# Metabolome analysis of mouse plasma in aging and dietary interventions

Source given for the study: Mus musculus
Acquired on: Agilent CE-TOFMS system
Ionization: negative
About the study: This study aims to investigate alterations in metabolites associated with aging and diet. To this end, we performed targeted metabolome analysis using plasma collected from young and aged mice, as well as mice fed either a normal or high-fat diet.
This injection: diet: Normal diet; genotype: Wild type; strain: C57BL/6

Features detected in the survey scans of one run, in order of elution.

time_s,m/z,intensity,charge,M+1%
1180,121.804,1.4e3,-,-
1181,60.546,3.9e3,-,-
1182,120.173,7.3e3,-,-
1184,65.998,1.4e3,-,-
1184,344.977,1.4e3,-,-
1185,61.163,2.4e3,-,-
1185,123.993,2.2e3,-,-
1186,118.495,1.7e3,-,-
1186,77.996,3.8e3,-,-
1186,92.341,3.1e3,-,-
1186,121.304,2.1e3,-,-
1186,118.767,1.6e3,-,-
1186,682.028,1.5e3,-,-
1187,58.616,3.8e3,-,-
1187,61.090,3.3e3,-,-
1187,118.805,1.7e3,-,-
1187,61.682,1.6e3,-,-
1187,77.025,1.5e3,-,-
1187,61.783,1.4e3,-,-
1188,124.040,1.8e3,-,-
1188,120.281,5.3e3,-,-
1189,120.173,7.3e3,-,-
1189,60.564,3.6e3,-,-
1190,106.023,1.9e3,-,-
1191,60.718,3.2e3,-,-
1191,118.540,1.8e3,-,-
1191,94.995,1.5e3,-,-
1192,120.549,3.8e3,-,-
1192,121.451,2.0e3,-,-
1193,144.990,2.1e3,-,-
1194,60.872,2.8e3,-,-
1194,61.664,1.7e3,-,-
1194,118.933,1.7e3,-,-
1195,59.923,7.7e3,-,-
1195,118.104,1.9e3,-,-
1195,118.596,1.7e3,-,-
1196,60.554,3.9e3,-,-
1196,60.681,3.3e3,-,-
1196,60.926,2.5e3,-,-
1196,124.040,1.8e3,-,-
